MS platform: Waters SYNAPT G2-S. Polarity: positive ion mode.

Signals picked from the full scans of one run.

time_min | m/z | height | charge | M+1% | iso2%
2.83 | 171.100 | 1.1e2 | - | - | -
2.83 | 430.245 | 1.0e2 | - | - | -
2.85 | 133.980 | 1.6e2 | - | - | -
2.85 | 195.910 | 1.3e2 | - | - | -
2.85 | 251.123 | 1.2e2 | - | - | -
2.85 | 174.933 | 1.0e2 | - | - | -
2.85 | 258.862 | 9.2e1 | - | - | -
2.87 | 189.988 | 1.8e2 | - | - | -
2.87 | 290.890 | 1.5e2 | - | - | -
2.87 | 168.955 | 1.2e2 | - | - | -
2.87 | 208.955 | 1.1e2 | - | - | -
2.87 | 134.920 | 9.7e1 | - | - | -
2.88 | 264.913 | 1.6e2 | - | - | -
2.88 | 245.077 | 1.6e2 | - | - | -
2.88 | 184.930 | 1.5e2 | - | - | -
2.88 | 153.953 | 1.3e2 | - | - | -
2.88 | 267.131 | 1.2e2 | - | - | -
2.88 | 176.969 | 1.0e2 | - | - | -
2.88 | 158.960 | 9.5e1 | - | - | -
2.90 | 217.105 | 1.4e2 | - | - | -
2.90 | 136.990 | 1.3e2 | - | - | -
2.90 | 232.886 | 1.0e2 | - | - | -
2.90 | 150.969 | 1.0e2 | - | - | -
2.90 | 216.925 | 9.1e1 | - | - | -
2.92 | 191.085 | 2.0e2 | - | - | -
2.92 | 190.943 | 1.8e2 | - | - | -
2.92 | 256.889 | 1.7e2 | - | - | -
2.92 | 318.867 | 1.5e2 | - | - | -
2.92 | 208.884 | 1.3e2 | - | - | -
2.92 | 282.051 | 1.1e2 | - | - | -
2.93 | 242.920 | 1.7e2 | - | - | -
2.93 | 293.109 | 1.6e2 | - | - | -
2.93 | 274.881 | 1.5e2 | - | - | -
2.93 | 121.065 | 1.4e2 | - | - | -
2.93 | 320.902 | 9.7e1 | - | - | -
2.93 | 221.162 | 9.6e1 | - | - | -
2.93 | 224.915 | 9.4e1 | - | - | -
2.95 | 169.924 | 1.4e2 | - | - | -
2.95 | 250.918 | 1.2e2 | - | - | -
2.98 | 216.940 | 1.8e2 | - | - | -
2.98 | 194.940 | 1.6e2 | - | - | -
2.98 | 182.961 | 1.6e2 | - | - | -
2.98 | 185.005 | 1.6e2 | - | - | -
2.98 | 236.880 | 1.5e2 | - | - | -
2.98 | 175.952 | 1.3e2 | - | - | -
2.98 | 122.973 | 1.2e2 | - | - | -
3.00 | 135.942 | 1.8e2 | - | - | -
3.00 | 179.910 | 1.8e2 | - | - | -
3.00 | 134.975 | 1.2e2 | - | - | -
3.00 | 228.874 | 1.2e2 | - | - | -
3.00 | 232.960 | 1.1e2 | - | - | -
3.01 | 190.986 | 2.3e2 | - | - | -
3.01 | 160.976 | 1.6e2 | - | - | -
3.01 | 252.144 | 1.5e2 | - | - | -
3.01 | 192.982 | 1.3e2 | - | - | -
3.01 | 167.019 | 1.2e2 | - | - | -
3.01 | 163.112 | 1.0e2 | - | - | -
3.01 | 171.099 | 1.0e2 | - | - | -
3.03 | 180.974 | 2.2e2 | - | - | -
3.03 | 238.944 | 1.4e2 | - | - | -
3.03 | 182.972 | 1.2e2 | - | - | -
3.05 | 140.966 | 2.3e2 | - | - | -
3.05 | 108.958 | 1.3e2 | - | - | -
3.05 | 159.013 | 1.3e2 | - | - | -
3.05 | 262.083 | 1.0e2 | - | - | -
3.05 | 175.972 | 9.8e1 | - | - | -
3.06 | 198.918 | 2.2e2 | - | - | -
3.06 | 230.931 | 1.4e2 | - | - | -
3.06 | 152.903 | 1.1e2 | - | - | -
3.06 | 216.928 | 1.1e2 | - | - | -
3.06 | 139.050 | 1.0e2 | - | - | -
3.06 | 232.887 | 9.8e1 | - | - | -
3.06 | 211.939 | 9.1e1 | - | - | -
3.08 | 194.925 | 2.0e2 | - | - | -
3.08 | 157.045 | 1.8e2 | - | - | -
3.08 | 190.961 | 1.6e2 | - | - | -
3.08 | 172.975 | 1.5e2 | - | - | -
3.08 | 262.861 | 1.4e2 | - | - | -
3.08 | 210.950 | 1.2e2 | - | - | -
3.08 | 233.183 | 1.2e2 | - | - | -
3.08 | 248.941 | 1.1e2 | - | - | -
3.08 | 220.178 | 1.0e2 | - | - | -
3.08 | 290.853 | 9.2e1 | - | - | -
3.08 | 258.150 | 9.1e1 | - | - | -
3.10 | 190.944 | 1.8e2 | - | - | -
3.10 | 204.946 | 1.7e2 | - | - | -
3.10 | 188.935 | 1.7e2 | - | - | -
3.10 | 242.922 | 1.4e2 | - | - | -
3.10 | 184.934 | 1.4e2 | - | - | -
3.10 | 176.988 | 1.4e2 | - | - | -
3.10 | 213.161 | 1.2e2 | - | - | -
3.10 | 193.942 | 1.0e2 | - | - | -
3.13 | 178.949 | 2.1e2 | - | - | -
3.13 | 192.943 | 2.1e2 | - | - | -
3.13 | 284.892 | 1.4e2 | - | - | -
3.13 | 256.894 | 1.2e2 | - | - | -
3.13 | 247.903 | 1.2e2 | - | - | -
3.13 | 192.922 | 1.0e2 | - | - | -
3.13 | 226.873 | 1.0e2 | - | - | -
3.13 | 152.930 | 1.0e2 | - | - | -
3.13 | 242.944 | 1.0e2 | - | - | -
3.13 | 175.130 | 1.0e2 | - | - | -
3.13 | 210.971 | 9.6e1 | - | - | -
3.13 | 154.976 | 8.8e1 | - | - | -
3.13 | 206.901 | 8.8e1 | - | - | -
3.14 | 164.930 | 1.3e2 | - | - | -
3.14 | 230.143 | 1.2e2 | - | - | -
3.14 | 166.930 | 9.8e1 | - | - | -
3.14 | 318.054 | 9.7e1 | - | - | -
3.14 | 234.884 | 9.5e1 | - | - | -
3.14 | 176.974 | 9.4e1 | - | - | -
3.16 | 185.911 | 1.4e2 | - | - | -
3.16 | 278.834 | 1.3e2 | - | - | -
3.16 | 286.892 | 9.3e1 | - | - | -
3.18 | 166.947 | 1.7e2 | - | - | -
3.18 | 217.103 | 1.6e2 | - | - | -
3.18 | 203.016 | 1.4e2 | - | - | -
3.18 | 198.911 | 1.4e2 | - | - | -
3.18 | 290.873 | 1.3e2 | - | - | -
3.18 | 176.969 | 9.7e1 | - | - | -
3.18 | 136.939 | 9.3e1 | - | - | -
3.18 | 132.904 | 9.2e1 | - | - | -
3.18 | 300.876 | 9.1e1 | - | - | -
3.18 | 136.921 | 9.0e1 | - | - | -
3.19 | 248.900 | 2.3e2 | - | - | -
3.19 | 171.014 | 1.6e2 | - | - | -
3.19 | 226.923 | 1.5e2 | - | - | -
3.19 | 430.244 | 1.3e2 | - | - | -
3.19 | 176.947 | 1.0e2 | - | - | -
3.21 | 245.078 | 1.7e2 | - | - | -
3.21 | 174.936 | 1.2e2 | - | - | -
3.21 | 210.947 | 1.1e2 | - | - | -
3.21 | 212.947 | 9.6e1 | - | - | -
3.21 | 211.938 | 9.0e1 | - | - | -
3.23 | 172.952 | 1.5e2 | - | - | -
3.23 | 274.898 | 1.2e2 | - | - | -
3.23 | 218.938 | 1.2e2 | - | - | -
3.23 | 236.877 | 1.0e2 | - | - | -
3.23 | 252.873 | 1.0e2 | - | - | -
3.23 | 423.126 | 9.8e1 | - | - | -
3.24 | 248.942 | 1.9e2 | - | - | -
3.24 | 297.082 | 1.8e2 | - | - | -
3.24 | 186.922 | 1.8e2 | - | - | -
3.24 | 141.070 | 1.8e2 | - | - | -
3.24 | 280.870 | 1.7e2 | - | - | -
3.24 | 274.877 | 1.5e2 | - | - | -
3.24 | 184.939 | 1.3e2 | - | - | -
3.24 | 228.944 | 1.1e2 | - | - | -
3.24 | 272.931 | 1.1e2 | - | - | -
3.24 | 164.946 | 8.8e1 | - | - | -
3.27 | 272.878 | 2.4e2 | - | - | -
3.27 | 195.120 | 1.6e2 | - | - | -
3.27 | 258.952 | 1.2e2 | - | - | -
3.27 | 145.967 | 1.2e2 | - | - | -
3.27 | 250.902 | 1.1e2 | - | - | -
3.27 | 210.951 | 1.1e2 | - | - | -
3.27 | 218.925 | 9.3e1 | - | - | -
3.29 | 172.920 | 1.7e2 | - | - | -
3.29 | 130.982 | 1.5e2 | - | - | -
3.29 | 177.956 | 1.4e2 | - | - | -
3.29 | 184.929 | 1.4e2 | - | - | -
3.31 | 293.109 | 1.7e2 | - | - | -
3.31 | 235.168 | 1.5e2 | - | - | -
3.31 | 114.948 | 1.4e2 | - | - | -
3.31 | 174.933 | 1.4e2 | - | - | -
3.31 | 162.969 | 1.1e2 | - | - | -
3.31 | 175.971 | 1.1e2 | - | - | -
3.31 | 132.979 | 1.1e2 | - | - | -
3.31 | 318.870 | 1.1e2 | - | - | -
3.31 | 304.890 | 9.2e1 | - | - | -
3.31 | 251.120 | 9.2e1 | - | - | -
3.32 | 140.967 | 2.0e2 | - | - | -
3.32 | 318.863 | 1.6e2 | - | - | -
3.32 | 176.990 | 1.5e2 | - | - | -
3.32 | 183.937 | 1.3e2 | - | - | -
3.32 | 149.917 | 1.2e2 | - | - | -
3.34 | 381.122 | 1.2e2 | - | - | -
3.34 | 230.145 | 1.2e2 | - | - | -
3.34 | 252.876 | 1.1e2 | - | - | -
3.34 | 274.896 | 1.1e2 | - | - | -
3.34 | 183.911 | 1.0e2 | - | - | -
3.34 | 139.962 | 9.5e1 | - | - | -
3.34 | 172.943 | 9.3e1 | - | - | -
3.36 | 158.972 | 1.8e2 | - | - | -
3.36 | 286.890 | 1.5e2 | - | - | -
3.36 | 187.002 | 1.2e2 | - | - | -
3.36 | 157.963 | 1.2e2 | - | - | -
3.36 | 176.915 | 1.1e2 | - | - | -
3.36 | 180.889 | 1.0e2 | - | - | -
3.37 | 190.940 | 1.7e2 | - | - | -
3.37 | 226.924 | 1.2e2 | - | - | -
3.37 | 146.997 | 9.7e1 | - | - | -
3.37 | 112.968 | 9.3e1 | - | - | -
3.37 | 192.921 | 9.2e1 | - | - | -
3.39 | 198.958 | 2.9e2 | - | - | -
3.39 | 197.920 | 2.7e2 | - | - | -
3.39 | 102.948 | 1.4e2 | - | - | -
3.39 | 195.912 | 1.3e2 | - | - | -
3.39 | 196.934 | 1.1e2 | - | - | -
3.39 | 274.883 | 1.1e2 | - | - | -
